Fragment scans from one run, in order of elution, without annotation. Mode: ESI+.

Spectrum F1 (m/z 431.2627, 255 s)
{"peaks": [[431.2599, 100.0], [415.2462, 6.2], [133.0625, 5.5], [429.2289, 5.4], [245.1390, 4.9], [429.2635, 3.6], [429.1862, 3.3], [238.1182, 3.1], [395.2545, 2.8], [396.2425, 2.6], [125.0939, 2.3], [226.1186, 2.1], [255.0274, 2.1], [386.2824, 2.0], [131.0489, 1.8], [229.0847, 1.8], [311.1913, 1.8], [177.1322, 1.8]]}

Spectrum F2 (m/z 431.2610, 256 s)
{"peaks": [[431.2617, 100.0], [429.2568, 3.3], [377.2701, 3.2], [395.2783, 2.9], [227.1269, 2.7], [429.1661, 2.2], [245.1379, 2.1], [125.0977, 2.0], [229.1547, 1.9], [371.2303, 1.9], [377.2336, 1.9], [123.0749, 1.8], [397.2134, 1.6], [189.1205, 1.6], [227.1638, 1.6], [237.1695, 1.3], [295.2231, 1.3], [307.1681, 1.3]]}

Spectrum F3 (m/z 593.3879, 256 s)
{"peaks": [[593.3849, 100.0], [591.3243, 13.1], [591.3510, 13.0], [591.2787, 4.7], [349.1980, 4.1], [433.2556, 3.2], [195.1359, 3.1], [590.2969, 3.1], [146.0981, 3.0], [260.1559, 2.9], [525.3438, 2.9], [245.1395, 2.6], [351.2134, 2.5], [309.2184, 2.4], [335.1874, 2.4], [443.2276, 2.4], [203.0596, 2.4], [167.0696, 2.3]]}

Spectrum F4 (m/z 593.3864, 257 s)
{"peaks": [[593.3886, 100.0], [591.3175, 10.6], [591.3545, 9.7], [590.3284, 3.9], [537.3548, 2.3], [155.1013, 2.3], [249.1135, 2.3], [227.1279, 2.2], [573.3035, 2.1], [351.2107, 2.0], [267.1637, 2.0], [389.1939, 2.0], [149.0955, 1.8], [195.1345, 1.8], [308.1853, 1.8], [590.3846, 1.8], [277.1491, 1.8], [393.2273, 1.8]]}

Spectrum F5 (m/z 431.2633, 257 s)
{"peaks": [[431.2614, 100.0], [395.2774, 6.4], [371.2404, 6.1], [429.2212, 5.8], [99.0776, 4.6], [347.1883, 3.4], [109.0638, 3.3], [113.0975, 3.3], [227.1247, 3.3], [123.0803, 3.3], [125.0960, 3.3], [135.1153, 3.1], [429.2561, 3.0], [149.0276, 2.9], [197.1205, 2.6], [314.1709, 2.6], [236.1139, 2.6], [280.2209, 2.6]]}

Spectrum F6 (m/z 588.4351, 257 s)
{"peaks": [[588.4345, 100.0], [585.3354, 50.2], [227.1300, 47.2], [175.1313, 40.2], [551.3444, 34.7], [586.0527, 33.2], [571.4018, 29.2], [117.0919, 28.6], [399.2280, 25.6], [95.0497, 24.6], [435.2738, 24.6], [429.2002, 23.6], [115.0781, 22.6], [239.1336, 21.6], [365.2468, 21.6], [361.1720, 21.1], [585.2688, 21.1], [411.1863, 20.6]]}

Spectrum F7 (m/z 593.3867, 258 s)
{"peaks": [[593.3875, 100.0], [591.3110, 16.3], [255.2340, 9.5], [591.3899, 5.9], [590.2961, 4.8], [537.3322, 4.1], [555.3433, 4.1], [127.0746, 3.6], [351.2097, 3.6], [237.2238, 3.5], [537.2786, 3.4], [590.3456, 3.4], [519.3323, 3.2], [267.0938, 3.1], [590.3986, 3.1], [245.1377, 3.0], [125.0948, 2.9], [591.2471, 2.9]]}

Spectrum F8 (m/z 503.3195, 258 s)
{"peaks": [[503.3182, 100.0], [501.2762, 5.1], [483.3568, 4.9], [183.1149, 4.3], [117.0920, 3.7], [501.2361, 3.5], [245.1348, 3.4], [305.1404, 3.3], [443.2826, 3.1], [449.2895, 3.1], [467.3101, 2.9], [449.2607, 2.9], [467.1871, 2.9], [485.3633, 2.8], [279.1513, 2.7], [344.2082, 2.7], [399.1700, 2.5], [145.1237, 2.4]]}

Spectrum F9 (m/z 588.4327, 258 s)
{"peaks": [[588.4295, 100.0], [117.0909, 42.7], [571.4003, 38.4], [227.1249, 35.4], [211.1359, 32.9], [585.3192, 32.3], [359.1697, 29.3], [371.2050, 28.1], [231.1346, 27.4], [553.3226, 27.4], [337.1933, 26.2], [175.1339, 25.6], [347.1837, 25.6], [369.1947, 25.6], [571.3494, 25.6], [199.0948, 25.0], [277.1111, 25.0], [558.0125, 25.0]]}

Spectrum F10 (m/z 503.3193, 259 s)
{"peaks": [[503.3188, 100.0], [501.2718, 12.1], [501.3157, 6.9], [319.1601, 3.4], [465.3283, 3.1], [251.1065, 2.4], [147.1147, 2.4], [489.2942, 2.3], [263.1608, 2.3], [345.2346, 2.2], [204.1439, 2.0], [245.1360, 2.0], [469.2550, 2.0], [91.0569, 1.9], [117.0905, 1.8], [487.3082, 1.8], [340.2358, 1.7], [153.0892, 1.7]]}

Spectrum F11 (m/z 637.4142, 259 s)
{"peaks": [[637.4119, 100.0], [635.3752, 13.4], [635.3027, 10.5], [237.0315, 3.7], [623.2593, 3.6], [149.0940, 3.4], [601.3430, 3.4], [156.0619, 3.3], [165.0922, 2.9], [253.1168, 2.9], [339.0299, 2.9], [141.0640, 2.8], [309.1621, 2.8], [616.3182, 2.8], [101.0956, 2.6], [270.1584, 2.5], [353.1876, 2.4], [457.2435, 2.4]]}

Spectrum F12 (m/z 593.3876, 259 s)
{"peaks": [[593.3820, 100.0], [591.3307, 39.6], [456.1959, 9.5], [557.2886, 8.9], [245.1408, 8.6], [255.2369, 8.4], [448.2391, 8.2], [519.3197, 7.8], [395.2124, 7.6], [401.2219, 7.5], [87.0441, 7.3], [353.2310, 7.0], [478.2928, 6.8], [266.0946, 6.5], [305.1533, 6.5], [415.2896, 6.5], [227.1319, 6.4], [391.2120, 6.4]]}

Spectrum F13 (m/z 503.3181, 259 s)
{"peaks": [[503.3195, 100.0], [501.2858, 8.1], [233.1794, 3.0], [151.1114, 2.7], [245.1407, 2.7], [447.2654, 2.2], [161.1002, 2.1], [485.2792, 2.0], [483.2779, 1.9], [192.1370, 1.8], [481.2512, 1.8], [354.1960, 1.8], [467.2530, 1.8], [487.3258, 1.8], [387.2420, 1.7], [469.3268, 1.7], [483.3630, 1.7], [259.1394, 1.7]]}

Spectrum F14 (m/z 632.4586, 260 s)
{"peaks": [[632.4579, 100.0], [629.3189, 54.5], [349.2050, 34.0], [117.0916, 27.7], [351.2219, 25.1], [145.0865, 22.6], [630.3335, 19.6], [251.1272, 18.7], [293.1763, 18.7], [227.1307, 17.9], [352.1822, 17.9], [531.5502, 17.9], [475.2656, 17.4], [417.2222, 17.0], [143.0738, 16.2], [143.1168, 16.2], [193.9745, 16.2], [398.2039, 16.2]]}

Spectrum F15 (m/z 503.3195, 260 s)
{"peaks": [[503.3198, 100.0], [501.3221, 5.8], [501.2804, 5.0], [245.1367, 3.8], [500.3078, 3.4], [167.0664, 2.8], [155.1077, 2.6], [273.1353, 2.6], [159.0989, 2.5], [183.1003, 2.5], [500.2694, 2.5], [214.0965, 2.4], [465.2811, 2.4], [485.3289, 2.4], [317.1631, 2.3], [157.1012, 2.1], [141.0879, 2.1], [441.2614, 2.1]]}

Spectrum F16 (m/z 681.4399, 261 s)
{"peaks": [[681.4391, 100.0], [678.3832, 11.9], [679.3262, 10.4], [679.3816, 9.7], [679.4215, 8.7], [298.1486, 5.0], [367.2089, 4.2], [435.6657, 4.2], [620.4080, 3.9], [184.0684, 3.8], [330.0711, 3.8], [115.0621, 3.7], [153.0529, 3.7], [331.1573, 3.6], [213.1144, 3.5], [271.0983, 3.4], [349.1958, 3.4], [351.2124, 3.4]]}

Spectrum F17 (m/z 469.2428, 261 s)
{"peaks": [[469.2424, 100.0], [467.2671, 43.9], [467.2236, 27.2], [466.2878, 19.4], [109.1035, 17.2], [183.0978, 14.4], [413.2797, 14.2], [211.0941, 13.3], [141.0908, 12.8], [451.3147, 12.5], [368.1791, 11.7], [417.2504, 11.4], [107.0866, 11.1], [99.0454, 10.6], [215.0631, 10.3], [101.0569, 10.0], [161.1372, 10.0], [163.1036, 9.7]]}

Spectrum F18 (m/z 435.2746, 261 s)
{"peaks": [[435.2698, 100.0], [433.2543, 25.6], [229.1425, 3.9], [229.0820, 3.8], [277.1834, 3.5], [350.1055, 3.4], [383.2564, 3.3], [417.2463, 3.3], [347.1782, 3.2], [418.2758, 3.2], [173.1405, 3.0], [192.9339, 3.0], [279.1017, 3.0], [294.1457, 3.0], [235.1323, 2.9], [401.2088, 2.9], [415.2457, 2.8], [147.0775, 2.7]]}

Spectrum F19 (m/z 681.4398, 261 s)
{"peaks": [[681.4402, 100.0], [679.4003, 11.7], [679.3319, 7.0], [678.3802, 6.4], [678.4858, 3.8], [351.1878, 3.7], [339.1700, 3.5], [209.1184, 3.4], [392.1958, 3.4], [343.1823, 3.2], [308.2009, 3.1], [211.1234, 3.1], [413.2998, 3.1], [131.0929, 3.0], [324.1072, 3.0], [643.3389, 3.0], [227.0566, 2.9], [176.1048, 2.8]]}

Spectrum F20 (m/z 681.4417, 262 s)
{"peaks": [[681.4358, 100.0], [679.3726, 11.2], [679.3346, 9.9], [679.4172, 8.3], [351.2239, 5.8], [679.2552, 4.2], [369.1513, 3.8], [163.1096, 3.7], [678.3991, 3.6], [184.0773, 3.3], [678.3713, 3.1], [123.0768, 2.9], [349.7022, 2.9], [380.2041, 2.9], [441.1959, 2.8], [678.9034, 2.8], [485.2852, 2.7], [531.1531, 2.7]]}

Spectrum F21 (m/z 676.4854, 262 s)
{"peaks": [[674.3619, 100.0], [676.4872, 80.5], [673.3648, 65.5], [661.3890, 64.4], [229.1434, 58.6], [420.2407, 55.2], [131.0717, 54.0], [249.1472, 52.9], [332.1912, 50.6], [375.2198, 48.3], [333.2317, 46.0], [603.3225, 46.0], [175.0776, 44.8], [319.1980, 44.8], [349.1894, 43.7], [621.3184, 43.7], [162.0898, 42.5], [633.5546, 41.4]]}

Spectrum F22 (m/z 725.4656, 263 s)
{"peaks": [[725.4580, 100.0], [184.0732, 11.6], [723.3762, 10.2], [722.3571, 8.2], [722.4449, 7.0], [222.1248, 6.5], [171.1154, 6.4], [447.2314, 5.8], [95.0819, 5.6], [177.1321, 5.6], [337.1356, 5.6], [325.1876, 5.5], [592.3305, 5.3], [363.1483, 5.2], [508.0688, 5.0], [721.5195, 5.0], [177.0945, 4.7], [187.0965, 4.7]]}

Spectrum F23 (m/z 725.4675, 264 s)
{"peaks": [[725.4628, 100.0], [723.3925, 17.3], [722.4109, 15.6], [184.0728, 10.0], [326.1083, 8.6], [269.2116, 7.9], [313.1396, 7.5], [381.1812, 7.0], [445.2438, 7.0], [267.0645, 6.8], [415.2529, 6.8], [185.0934, 6.6], [322.1650, 6.6], [705.3929, 6.2], [221.0150, 6.0], [393.2453, 6.0], [722.4657, 6.0], [723.3247, 5.8]]}

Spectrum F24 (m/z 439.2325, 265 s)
{"peaks": [[439.2290, 100.0], [294.1151, 17.6], [312.1238, 15.1], [437.2779, 13.8], [437.2563, 9.5], [436.2747, 8.3], [436.2361, 7.9], [151.1127, 7.2], [383.2122, 7.2], [204.1181, 6.5], [387.2533, 6.5], [437.7259, 6.5], [199.1147, 6.4], [93.0720, 6.2], [138.0963, 5.9], [261.0639, 5.9], [281.1588, 5.9], [194.0166, 5.7]]}

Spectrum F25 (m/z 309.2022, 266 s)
{"peaks": [[309.2054, 100.0], [291.1907, 22.7], [155.1441, 13.7], [121.1018, 12.8], [186.0312, 10.3], [123.0828, 10.0], [175.0806, 9.7], [236.0966, 9.7], [292.2069, 9.7], [175.1408, 9.3], [124.0404, 8.7], [293.1980, 8.7], [295.0562, 8.7], [97.1028, 8.4], [167.0703, 8.4], [194.0925, 8.4], [213.1498, 8.4], [95.0418, 7.8]]}

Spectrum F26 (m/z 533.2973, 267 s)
{"peaks": [[227.1271, 100.0], [531.3549, 89.1], [531.2531, 86.6], [531.2996, 83.2], [530.2928, 81.6], [515.2920, 67.2], [530.3311, 54.6], [209.1550, 47.1], [419.2465, 44.5], [125.0931, 42.9], [291.2034, 42.9], [477.2863, 41.2], [283.1531, 36.1], [327.1837, 35.3], [125.0582, 34.4], [369.2273, 33.6], [377.1975, 32.8], [88.0358, 31.9]]}

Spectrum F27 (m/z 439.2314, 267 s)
{"peaks": [[439.2301, 100.0], [437.2463, 18.9], [294.1147, 18.8], [312.1259, 13.6], [423.1222, 10.5], [436.2810, 9.9], [268.1080, 7.1], [233.1424, 6.5], [163.0682, 6.3], [307.1917, 5.5], [397.1148, 5.1], [437.3081, 5.1], [195.1002, 4.8], [111.0819, 4.7], [146.0612, 4.6], [421.2825, 4.6], [285.0176, 4.4], [139.1104, 4.1]]}

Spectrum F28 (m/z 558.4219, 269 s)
{"peaks": [[558.4152, 100.0], [175.1324, 86.8], [541.4032, 81.1], [233.1745, 70.5], [117.0946, 31.1], [555.3379, 27.1], [257.2265, 20.5], [291.2166, 19.9], [541.3132, 17.9], [542.4011, 17.9], [349.2544, 17.6], [556.3441, 17.6], [556.2988, 17.2], [337.2448, 16.6], [537.3253, 16.2], [555.2562, 16.2], [335.2161, 14.6], [407.2969, 13.9]]}

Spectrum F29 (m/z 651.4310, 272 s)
{"peaks": [[651.4320, 100.0], [649.3522, 15.4], [151.0775, 5.9], [461.2245, 5.5], [336.2266, 5.0], [401.2474, 4.9], [648.3475, 4.8], [461.2812, 4.7], [227.0670, 4.4], [309.1673, 4.0], [367.2015, 4.0], [453.1778, 3.5], [648.4883, 3.5], [177.0550, 3.4], [335.2277, 3.4], [416.2327, 3.4], [615.3350, 3.4], [379.2200, 3.3]]}

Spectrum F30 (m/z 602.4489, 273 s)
{"peaks": [[602.4492, 100.0], [585.4246, 43.2], [599.3293, 32.1], [586.4296, 31.1], [117.0921, 21.6], [175.1409, 20.9], [233.1741, 19.3], [359.1777, 17.9], [125.0956, 17.2], [219.1562, 16.9], [143.1113, 16.6], [123.0798, 15.2], [443.1637, 15.2], [157.1232, 14.5], [600.3232, 14.5], [351.1955, 14.2], [599.2094, 14.2], [395.2141, 13.5]]}
